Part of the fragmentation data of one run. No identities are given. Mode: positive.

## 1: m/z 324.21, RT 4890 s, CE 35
| m/z | rel. int. |
|---|---|
| 268.11 | 100 |

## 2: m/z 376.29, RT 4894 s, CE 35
| m/z | rel. int. |
|---|---|
| 359.09 | 51 |
| 358.15 | 71 |
| 349.22 | 8 |
| 348.49 | 11 |
| 347.57 | 5 |
| 341.23 | 100 |
| 334.93 | 20 |
| 330.23 | 6 |
| 327.71 | 13 |
| 326.98 | 42 |
| 322.41 | 5 |
| 320.10 | 5 |
| 316.00 | 4 |
| 309.03 | 5 |
| 301.33 | 6 |
| 287.50 | 6 |
| 272.55 | 6 |
| 263.10 | 8 |

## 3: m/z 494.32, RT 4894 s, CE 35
| m/z | rel. int. |
|---|---|
| 476.32 | 100 |
| 184.04 | 41 |

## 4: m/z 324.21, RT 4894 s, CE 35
| m/z | rel. int. |
|---|---|
| 268.12 | 100 |
| 211.97 | 3 |

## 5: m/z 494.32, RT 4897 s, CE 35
| m/z | rel. int. |
|---|---|
| 476.28 | 100 |
| 374.47 | 4 |
| 183.96 | 35 |

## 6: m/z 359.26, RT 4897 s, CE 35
| m/z | rel. int. |
|---|---|
| 341.16 | 100 |
| 323.36 | 6 |
| 315.14 | 4 |
| 265.22 | 6 |
| 251.17 | 12 |

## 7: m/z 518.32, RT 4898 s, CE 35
| m/z | rel. int. |
|---|---|
| 500.32 | 100 |
| 184.02 | 66 |

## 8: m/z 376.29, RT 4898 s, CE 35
| m/z | rel. int. |
|---|---|
| 359.06 | 100 |
| 358.13 | 46 |
| 348.03 | 9 |
| 345.03 | 14 |
| 341.09 | 90 |
| 332.34 | 10 |
| 331.60 | 18 |
| 327.33 | 13 |
| 313.08 | 16 |
| 281.35 | 7 |
| 272.14 | 10 |
| 265.30 | 6 |
| 249.74 | 13 |
| 205.94 | 9 |
| 187.12 | 7 |
| 155.03 | 9 |
| 148.79 | 10 |
| 141.08 | 8 |

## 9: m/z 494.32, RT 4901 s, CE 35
| m/z | rel. int. |
|---|---|
| 476.28 | 100 |
| 183.96 | 39 |

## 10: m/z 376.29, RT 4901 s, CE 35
| m/z | rel. int. |
|---|---|
| 361.27 | 11 |
| 359.03 | 100 |
| 358.24 | 39 |
| 357.30 | 31 |
| 348.19 | 10 |
| 341.24 | 93 |
| 340.25 | 7 |
| 335.12 | 30 |
| 327.44 | 42 |
| 286.74 | 24 |
| 283.70 | 9 |
| 276.38 | 12 |
| 251.10 | 15 |
| 242.32 | 11 |
| 184.06 | 8 |
| 171.80 | 8 |
| 169.06 | 16 |
| 139.10 | 13 |

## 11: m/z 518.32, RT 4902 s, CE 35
| m/z | rel. int. |
|---|---|
| 500.34 | 100 |
| 184.03 | 56 |

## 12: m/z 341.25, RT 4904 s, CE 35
| m/z | rel. int. |
|---|---|
| 325.29 | 100 |
| 307.22 | 7 |

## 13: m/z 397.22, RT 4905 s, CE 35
| m/z | rel. int. |
|---|---|
| 388.64 | 8 |
| 380.27 | 6 |
| 379.22 | 100 |
| 378.58 | 23 |
| 361.17 | 12 |
| 352.92 | 5 |
| 351.15 | 7 |
| 337.13 | 7 |
| 333.34 | 5 |
| 303.36 | 14 |
| 271.01 | 10 |
| 269.25 | 5 |
| 267.22 | 5 |
| 255.19 | 5 |
| 253.27 | 4 |
| 241.02 | 10 |
| 184.27 | 4 |
| 116.90 | 5 |

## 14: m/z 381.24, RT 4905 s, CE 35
| m/z | rel. int. |
|---|---|
| 371.75 | 3 |
| 364.21 | 6 |
| 363.22 | 100 |
| 339.67 | 3 |

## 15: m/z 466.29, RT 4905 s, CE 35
| m/z | rel. int. |
|---|---|
| 448.17 | 100 |
| 430.23 | 3 |
| 405.08 | 8 |
| 366.21 | 3 |
| 325.25 | 62 |
| 283.62 | 4 |

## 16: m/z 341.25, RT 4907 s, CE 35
| m/z | rel. int. |
|---|---|
| 325.21 | 100 |
| 307.24 | 8 |

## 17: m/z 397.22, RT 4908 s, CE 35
| m/z | rel. int. |
|---|---|
| 388.18 | 10 |
| 379.34 | 100 |
| 378.61 | 26 |
| 369.08 | 12 |
| 366.02 | 6 |
| 361.25 | 6 |
| 356.09 | 8 |
| 353.16 | 5 |
| 337.21 | 10 |
| 321.22 | 8 |
| 309.15 | 14 |
| 281.54 | 4 |
| 271.15 | 4 |
| 255.09 | 4 |
| 226.98 | 6 |
| 224.85 | 10 |
| 213.02 | 8 |
| 137.00 | 4 |

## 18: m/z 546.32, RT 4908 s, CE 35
| m/z | rel. int. |
|---|---|
| 528.38 | 3 |
| 471.14 | 7 |
| 417.21 | 46 |
| 399.38 | 100 |
| 342.13 | 29 |
| 314.17 | 15 |

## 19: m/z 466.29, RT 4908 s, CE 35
| m/z | rel. int. |
|---|---|
| 449.02 | 6 |
| 448.13 | 100 |
| 430.24 | 4 |
| 417.42 | 3 |
| 407.22 | 6 |
| 405.18 | 18 |
| 352.04 | 4 |
| 325.31 | 68 |

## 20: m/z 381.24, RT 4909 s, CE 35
| m/z | rel. int. |
|---|---|
| 363.19 | 100 |
| 335.28 | 4 |
| 141.98 | 4 |

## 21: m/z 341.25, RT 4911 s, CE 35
| m/z | rel. int. |
|---|---|
| 325.24 | 100 |
| 307.18 | 7 |

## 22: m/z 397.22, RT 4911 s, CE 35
| m/z | rel. int. |
|---|---|
| 397.26 | 11 |
| 380.34 | 10 |
| 379.38 | 100 |
| 378.74 | 53 |
| 361.22 | 17 |
| 351.20 | 9 |
| 339.09 | 9 |
| 337.13 | 16 |
| 327.17 | 7 |
| 313.13 | 8 |
| 305.70 | 11 |
| 303.19 | 11 |
| 299.10 | 7 |
| 295.51 | 7 |
| 291.05 | 8 |
| 281.16 | 13 |
| 265.03 | 15 |
| 191.00 | 10 |

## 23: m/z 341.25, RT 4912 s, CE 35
| m/z | rel. int. |
|---|---|
| 324.24 | 100 |
| 323.19 | 4 |
| 306.27 | 3 |
| 296.26 | 7 |
| 248.32 | 4 |

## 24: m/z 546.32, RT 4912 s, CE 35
| m/z | rel. int. |
|---|---|
| 528.50 | 4 |
| 471.21 | 8 |
| 417.19 | 64 |
| 399.37 | 100 |
| 342.08 | 32 |
| 314.21 | 15 |

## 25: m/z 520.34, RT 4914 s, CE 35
| m/z | rel. int. |
|---|---|
| 502.34 | 59 |
| 184.05 | 100 |

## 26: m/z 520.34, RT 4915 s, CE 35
| m/z | rel. int. |
|---|---|
| 503.35 | 87 |
| 185.05 | 20 |
| 183.95 | 100 |

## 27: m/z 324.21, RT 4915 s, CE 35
| m/z | rel. int. |
|---|---|
| 268.11 | 100 |

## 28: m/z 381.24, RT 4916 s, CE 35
| m/z | rel. int. |
|---|---|
| 372.35 | 4 |
| 364.11 | 3 |
| 363.34 | 100 |
| 362.73 | 9 |
| 323.20 | 4 |
| 321.31 | 3 |

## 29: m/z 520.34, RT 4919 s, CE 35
| m/z | rel. int. |
|---|---|
| 502.37 | 57 |
| 183.97 | 100 |

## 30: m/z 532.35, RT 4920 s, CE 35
| m/z | rel. int. |
|---|---|
| 514.61 | 97 |
| 498.31 | 22 |
| 496.98 | 19 |
| 489.36 | 14 |
| 487.05 | 18 |
| 486.40 | 21 |
| 469.01 | 17 |
| 451.57 | 25 |
| 447.22 | 15 |
| 420.09 | 17 |
| 405.55 | 22 |
| 363.58 | 27 |
| 353.32 | 100 |
| 340.08 | 17 |
| 332.26 | 30 |
| 315.11 | 19 |
| 257.47 | 15 |
| 174.87 | 18 |

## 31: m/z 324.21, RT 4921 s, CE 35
| m/z | rel. int. |
|---|---|
| 268.10 | 100 |
| 212.08 | 3 |

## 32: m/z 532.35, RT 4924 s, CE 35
| m/z | rel. int. |
|---|---|
| 515.09 | 40 |
| 514.48 | 72 |
| 510.33 | 32 |
| 504.49 | 13 |
| 501.59 | 13 |
| 496.76 | 23 |
| 487.08 | 33 |
| 473.06 | 20 |
| 462.87 | 16 |
| 433.25 | 17 |
| 423.14 | 31 |
| 419.95 | 14 |
| 387.22 | 38 |
| 353.02 | 100 |
| 343.33 | 13 |
| 335.28 | 18 |
| 261.30 | 31 |
| 184.14 | 18 |

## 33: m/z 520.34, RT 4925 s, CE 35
| m/z | rel. int. |
|---|---|
| 504.34 | 100 |
| 502.31 | 5 |
| 186.06 | 28 |
| 185.00 | 46 |
| 183.96 | 95 |

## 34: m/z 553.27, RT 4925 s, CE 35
| m/z | rel. int. |
|---|---|
| 535.36 | 90 |
| 534.75 | 100 |
| 521.46 | 46 |
| 516.96 | 41 |
| 511.96 | 58 |
| 508.10 | 29 |
| 497.15 | 28 |
| 495.41 | 26 |
| 494.42 | 55 |
| 493.11 | 43 |
| 479.01 | 37 |
| 465.57 | 28 |
| 454.84 | 70 |
| 453.51 | 45 |
| 443.91 | 31 |
| 424.46 | 27 |
| 409.25 | 85 |
| 297.06 | 32 |

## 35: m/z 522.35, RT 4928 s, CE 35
| m/z | rel. int. |
|---|---|
| 504.46 | 89 |
| 503.57 | 16 |
| 502.32 | 3 |
| 186.07 | 29 |
| 184.97 | 44 |
| 183.94 | 100 |

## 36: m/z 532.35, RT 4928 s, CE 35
| m/z | rel. int. |
|---|---|
| 523.35 | 18 |
| 515.22 | 51 |
| 514.41 | 100 |
| 497.37 | 79 |
| 496.52 | 21 |
| 487.20 | 17 |
| 473.26 | 19 |
| 435.74 | 16 |
| 423.31 | 35 |
| 405.30 | 60 |
| 402.18 | 13 |
| 387.32 | 23 |
| 369.46 | 28 |
| 353.35 | 96 |
| 335.52 | 14 |
| 307.87 | 33 |
| 263.59 | 12 |
| 261.33 | 28 |

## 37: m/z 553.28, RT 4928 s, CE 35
| m/z | rel. int. |
|---|---|
| 535.68 | 80 |
| 534.93 | 100 |
| 517.79 | 21 |
| 485.94 | 19 |
| 476.83 | 22 |
| 462.36 | 10 |
| 459.29 | 10 |
| 433.43 | 16 |
| 381.24 | 21 |
| 377.46 | 9 |
| 365.39 | 25 |
| 359.35 | 14 |
| 350.85 | 20 |
| 336.21 | 16 |
| 317.40 | 20 |
| 290.19 | 21 |
| 218.65 | 10 |
| 192.17 | 18 |

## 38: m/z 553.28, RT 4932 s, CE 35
| m/z | rel. int. |
|---|---|
| 535.35 | 100 |
| 517.17 | 16 |
| 514.04 | 24 |
| 507.40 | 26 |
| 503.55 | 9 |
| 489.34 | 16 |
| 472.32 | 10 |
| 468.57 | 10 |
| 413.05 | 14 |
| 407.32 | 17 |
| 381.26 | 11 |
| 341.32 | 13 |
| 321.18 | 19 |
| 317.37 | 12 |
| 293.19 | 19 |
| 223.16 | 8 |
| 213.25 | 25 |
| 185.35 | 9 |

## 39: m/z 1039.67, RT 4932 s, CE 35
| m/z | rel. int. |
|---|---|
| 703.20 | 18 |
| 534.29 | 6 |
| 520.33 | 100 |
| 502.39 | 47 |

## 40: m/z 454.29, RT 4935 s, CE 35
| m/z | rel. int. |
|---|---|
| 436.24 | 8 |
| 313.28 | 100 |

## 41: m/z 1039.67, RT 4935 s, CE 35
| m/z | rel. int. |
|---|---|
| 980.25 | 4 |
| 703.26 | 16 |
| 534.34 | 6 |
| 520.29 | 100 |
| 502.43 | 48 |

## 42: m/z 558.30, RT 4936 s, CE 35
| m/z | rel. int. |
|---|---|
| 499.24 | 100 |
| 162.81 | 4 |

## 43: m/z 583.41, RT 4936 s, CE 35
| m/z | rel. int. |
|---|---|
| 565.40 | 21 |
| 491.29 | 100 |
| 477.38 | 8 |
| 438.50 | 4 |
| 425.29 | 11 |
| 399.26 | 8 |
| 385.29 | 3 |
| 247.25 | 5 |
| 234.91 | 5 |
| 223.19 | 3 |
| 221.13 | 17 |
| 207.22 | 5 |
| 203.05 | 4 |

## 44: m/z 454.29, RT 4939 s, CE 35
| m/z | rel. int. |
|---|---|
| 436.27 | 10 |
| 313.24 | 100 |

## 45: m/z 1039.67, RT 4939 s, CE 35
| m/z | rel. int. |
|---|---|
| 703.20 | 11 |
| 534.30 | 11 |
| 520.25 | 100 |
| 502.36 | 33 |

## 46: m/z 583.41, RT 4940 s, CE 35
| m/z | rel. int. |
|---|---|
| 565.36 | 16 |
| 491.36 | 100 |
| 477.42 | 5 |
| 425.42 | 8 |
| 399.38 | 7 |
| 385.27 | 5 |
| 375.35 | 5 |
| 371.43 | 3 |
| 364.37 | 6 |
| 221.09 | 15 |

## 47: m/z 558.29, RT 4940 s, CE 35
| m/z | rel. int. |
|---|---|
| 499.25 | 100 |

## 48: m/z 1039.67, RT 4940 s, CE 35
| m/z | rel. int. |
|---|---|
| 1007.70 | 5 |
| 981.20 | 12 |
| 852.41 | 3 |
| 808.43 | 5 |
| 728.52 | 4 |
| 718.07 | 4 |
| 704.18 | 23 |
| 703.30 | 7 |
| 644.77 | 4 |
| 535.45 | 7 |
| 534.63 | 13 |
| 521.30 | 61 |
| 520.26 | 100 |
| 503.39 | 26 |
| 502.55 | 29 |

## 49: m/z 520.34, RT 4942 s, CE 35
| m/z | rel. int. |
|---|---|
| 502.42 | 61 |
| 183.97 | 100 |

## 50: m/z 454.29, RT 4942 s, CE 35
| m/z | rel. int. |
|---|---|
| 436.22 | 6 |
| 313.27 | 100 |

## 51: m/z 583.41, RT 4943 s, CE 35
| m/z | rel. int. |
|---|---|
| 565.39 | 15 |
| 491.44 | 100 |
| 477.36 | 4 |
| 425.41 | 7 |
| 385.38 | 7 |
| 377.25 | 5 |
| 221.09 | 10 |

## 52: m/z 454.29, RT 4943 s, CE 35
| m/z | rel. int. |
|---|---|
| 437.17 | 10 |
| 314.33 | 100 |
| 313.38 | 14 |

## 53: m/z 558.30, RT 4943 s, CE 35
| m/z | rel. int. |
|---|---|
| 499.15 | 100 |

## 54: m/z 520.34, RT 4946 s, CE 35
| m/z | rel. int. |
|---|---|
| 502.37 | 55 |
| 183.96 | 100 |

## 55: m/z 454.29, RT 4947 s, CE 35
| m/z | rel. int. |
|---|---|
| 437.20 | 7 |
| 314.27 | 100 |
| 313.54 | 23 |

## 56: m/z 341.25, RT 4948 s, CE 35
| m/z | rel. int. |
|---|---|
| 325.18 | 100 |
| 307.25 | 6 |

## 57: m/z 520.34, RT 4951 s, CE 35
| m/z | rel. int. |
|---|---|
| 502.42 | 60 |
| 183.94 | 100 |

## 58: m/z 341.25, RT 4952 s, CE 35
| m/z | rel. int. |
|---|---|
| 325.16 | 100 |
| 307.25 | 9 |
| 247.29 | 4 |

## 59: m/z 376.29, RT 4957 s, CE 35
| m/z | rel. int. |
|---|---|
| 359.07 | 62 |
| 358.31 | 80 |
| 341.25 | 100 |
| 336.03 | 9 |
| 332.19 | 11 |
| 330.30 | 8 |
| 327.72 | 9 |
| 326.81 | 24 |
| 318.59 | 9 |
| 308.30 | 8 |
| 306.48 | 9 |
| 303.95 | 9 |
| 300.31 | 8 |
| 294.83 | 12 |
| 281.19 | 12 |
| 226.19 | 16 |
| 194.43 | 11 |
| 171.15 | 8 |

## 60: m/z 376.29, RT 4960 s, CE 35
| m/z | rel. int. |
|---|---|
| 376.32 | 15 |
| 367.09 | 18 |
| 359.07 | 98 |
| 358.14 | 93 |
| 355.80 | 21 |
| 348.07 | 13 |
| 346.03 | 25 |
| 341.55 | 47 |
| 340.94 | 100 |
| 327.30 | 22 |
| 320.13 | 28 |
| 319.51 | 17 |
| 318.36 | 41 |
| 264.43 | 12 |
| 217.30 | 17 |
| 169.07 | 12 |
| 137.11 | 15 |
| 125.04 | 12 |

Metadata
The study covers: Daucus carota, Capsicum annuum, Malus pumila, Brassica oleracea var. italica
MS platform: LTQ-FT (Thermo Fisher Scientific)
Sample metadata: organism: Brassica rapa var. pekinensis; tissue: shoot; isolate: KDRI2022_SE62_KP005
Title: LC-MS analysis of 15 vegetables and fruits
